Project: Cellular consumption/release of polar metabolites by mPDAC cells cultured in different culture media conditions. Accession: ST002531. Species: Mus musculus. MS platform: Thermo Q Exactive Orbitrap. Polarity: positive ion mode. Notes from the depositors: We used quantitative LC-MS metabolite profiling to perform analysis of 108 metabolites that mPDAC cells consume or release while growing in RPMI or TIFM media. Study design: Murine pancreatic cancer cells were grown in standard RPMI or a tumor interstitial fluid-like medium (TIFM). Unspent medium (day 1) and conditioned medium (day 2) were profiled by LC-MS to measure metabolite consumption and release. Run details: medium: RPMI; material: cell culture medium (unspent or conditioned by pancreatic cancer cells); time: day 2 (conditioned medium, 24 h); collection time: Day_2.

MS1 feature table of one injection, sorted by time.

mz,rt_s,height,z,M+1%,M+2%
188.071,496,1.0e5,-,-,-
213.124,496,1.0e5,-,-,-
212.128,496,8.9e4,-,-,-
159.601,496,8.0e4,-,-,-
130.984,496,7.2e4,-,-,-
170.118,496,7.0e4,-,-,-
335.158,496,6.8e4,-,-,-
91.054,496,6.6e4,-,-,-
180.102,496,6.0e4,-,-,-
353.125,496,5.9e4,-,-,-
261.122,497,5.2e5,1,17,-
182.073,497,3.2e5,-,-,-
236.073,497,2.0e5,-,-,-
180.083,497,1.7e5,-,-,-
205.128,497,1.7e5,-,-,-
391.163,497,1.4e5,-,-,-
104.067,497,1.3e5,-,-,-
164.071,497,1.2e5,-,-,-
335.050,497,1.1e5,-,-,-
267.073,497,8.5e4,-,-,-
420.214,497,7.7e4,-,-,-
256.781,497,7.6e4,-,-,-
103.567,497,7.2e4,-,-,-
174.098,497,5.7e4,-,-,-
115.990,497,5.4e4,-,-,-
267.119,498,3.7e5,-,-,-
212.105,498,1.9e5,-,-,-
244.119,498,1.7e5,-,-,-
206.082,498,1.6e5,-,-,-
215.095,498,1.4e5,-,-,-
424.001,498,6.6e4,-,-,-
305.035,498,6.0e4,-,-,-
281.090,498,5.7e4,-,-,-
362.026,499,4.7e5,-,-,-
305.177,499,4.1e5,-,-,-
86.060,499,3.5e5,-,-,-
145.098,499,1.8e5,-,-,-
144.103,499,9.4e4,-,-,-
130.060,499,9.3e4,-,-,-
182.104,499,9.0e4,-,-,-
161.097,499,8.3e4,-,-,-
316.189,499,7.9e4,-,-,-
252.156,499,7.5e4,-,-,-
89.079,499,6.3e4,-,-,-
383.067,499,5.8e4,-,-,-
250.140,500,2.2e5,-,-,-
288.204,500,1.0e5,-,-,-
384.008,500,8.7e4,-,-,-
330.179,500,8.1e4,-,-,-
173.118,500,7.9e4,-,-,-
159.537,500,7.8e4,-,-,-
197.054,500,6.8e4,-,-,-
238.200,500,6.4e4,-,-,-
447.279,500,5.7e4,-,-,-
264.160,500,5.7e4,-,-,-
174.113,500,5.2e4,-,-,-
315.159,502,2.9e5,-,-,-
212.106,502,1.9e5,-,-,-
249.137,502,1.6e5,-,-,-
342.203,502,1.1e5,-,-,-
278.212,502,5.4e4,-,-,-
105.074,503,5.6e5,-,-,-
224.134,503,6.8e4,-,-,-
234.134,503,5.5e4,-,-,-
260.198,504,7.7e4,-,-,-
200.129,504,6.8e4,-,-,-
292.153,504,6.2e4,-,-,-
226.141,505,1.2e5,-,-,-
89.071,505,6.6e4,-,-,-
169.098,505,4.8e4,-,-,-
264.167,506,7.1e4,-,-,-
145.986,506,4.8e4,-,-,-
169.137,508,6.0e5,-,-,-
282.119,508,1.5e5,-,-,-
230.125,508,7.2e4,-,-,-
181.100,508,6.8e4,-,-,-
190.050,508,5.7e4,-,-,-
214.181,508,5.3e4,-,-,-
196.119,509,8.4e4,-,-,-
237.137,509,7.2e4,-,-,-
482.406,509,6.2e4,-,-,-
220.122,509,5.2e4,-,-,-
384.158,510,2.5e5,-,-,-
322.911,510,1.1e5,-,-,-
146.118,510,1.0e5,-,-,-
177.088,510,4.9e4,-,-,-
104.075,511,1.4e5,-,-,-
229.094,511,6.3e4,-,-,-
213.143,511,4.8e4,-,-,-
500.891,511,4.7e4,-,-,-
279.102,512,9.8e4,-,-,-
140.119,512,4.7e4,-,-,-
400.888,514,1.8e5,1,26,-
233.114,514,9.7e4,-,-,-
251.076,514,5.7e4,-,-,-
223.157,515,3.4e5,-,-,-
226.083,515,1.5e5,-,-,-
318.130,516,1.4e5,-,-,-
240.176,516,1.3e5,-,-,-
244.080,516,6.9e4,-,-,-
206.045,516,5.8e4,-,-,-
225.099,516,5.6e4,-,-,-
203.053,517,3.7e5,-,-,-
295.173,517,2.3e5,-,-,-
398.173,517,1.1e5,-,-,-
294.119,517,7.1e4,-,-,-
218.103,517,5.5e4,-,-,-
162.097,519,1.5e5,-,-,-
182.132,519,1.4e5,-,-,-
171.062,519,1.3e5,-,-,-
147.023,519,1.2e5,-,-,-
348.178,519,9.7e4,-,-,-
951.156,519,9.3e4,-,-,-
399.892,519,6.8e4,-,-,-
337.173,519,5.7e4,-,-,-
227.133,519,5.6e4,-,-,-
198.124,519,5.6e4,-,-,-
180.116,520,4.0e5,-,-,-
175.108,520,1.9e5,-,-,-
330.171,520,1.4e5,-,-,-
76.031,520,7.6e4,-,-,-
274.188,520,7.4e4,-,-,-
168.947,520,7.4e4,-,-,-
284.136,520,6.0e4,-,-,-
106.972,520,5.4e4,-,-,-
200.104,520,4.7e4,-,-,-
254.163,521,6.4e5,-,-,-
170.067,521,6.2e5,-,-,-
188.036,521,3.0e5,-,-,-
173.093,521,2.2e5,-,-,-
238.072,521,1.4e5,-,-,-
212.105,521,1.2e5,-,-,-
285.225,521,9.7e4,-,-,-
215.035,521,9.6e4,-,-,-
201.160,521,7.6e4,-,-,-
159.542,521,7.4e4,-,-,-
292.086,521,7.3e4,-,-,-
234.918,521,5.1e4,-,-,-
168.097,521,4.9e4,-,-,-
662.503,521,4.9e4,-,-,-
951.046,521,4.7e4,-,-,-
297.218,521,4.7e4,-,-,-
149.027,522,3.6e5,-,-,-
372.292,522,2.5e5,-,-,-
172.070,522,1.3e5,-,-,-
256.082,522,1.2e5,-,-,-
310.096,522,1.2e5,-,-,-
228.098,522,1.0e5,-,-,-
395.167,522,7.7e4,-,-,-
186.650,522,6.8e4,-,-,-
158.097,522,6.5e4,-,-,-
153.041,522,6.5e4,-,-,-
192.087,522,6.4e4,-,-,-
173.104,522,6.4e4,-,-,-
149.111,522,5.8e4,-,-,-
259.191,522,5.2e4,-,-,-
244.130,522,5.0e4,-,-,-
144.928,522,5.0e4,-,-,-
255.147,523,7.3e4,-,-,-
107.081,523,5.2e4,-,-,-
156.139,523,5.0e4,-,-,-
243.128,523,4.9e4,-,-,-
128.954,525,4.7e5,-,-,-
261.139,525,1.4e5,-,-,-
253.160,525,4.9e4,-,-,-
243.109,526,1.4e5,-,-,-
237.129,526,5.7e4,-,-,-
125.108,526,5.1e4,-,-,-
252.140,527,2.0e5,-,-,-
173.129,527,5.8e4,-,-,-
292.104,527,5.6e4,-,-,-
136.062,527,5.1e4,-,-,-
156.077,528,5.1e5,-,-,-
164.092,528,1.3e5,-,-,-
217.111,528,1.3e5,-,-,-
229.130,528,1.1e5,-,-,-
234.118,528,1.0e5,-,-,-
189.088,528,8.9e4,-,-,-
184.064,528,5.3e4,-,-,-
950.711,528,4.8e4,-,-,-
139.018,529,1.5e5,-,-,-
104.075,529,1.1e5,-,-,-
356.373,529,8.7e4,-,-,-
123.041,529,6.7e4,-,-,-
319.172,529,5.9e4,-,-,-
316.189,529,5.1e4,-,-,-
168.077,531,4.2e5,1,10,-
174.097,531,9.7e4,-,-,-
280.154,531,8.8e4,-,-,-
241.130,531,7.9e4,-,-,-
122.027,531,7.0e4,-,-,-
154.117,531,5.5e4,-,-,-
289.153,532,4.5e5,-,-,-
146.082,532,3.4e5,-,-,-
300.260,532,1.8e5,-,-,-
211.130,532,1.4e5,-,-,-
247.130,532,1.1e5,-,-,-
299.204,532,8.8e4,-,-,-
90.055,532,8.4e4,-,-,-
279.120,532,6.2e4,-,-,-
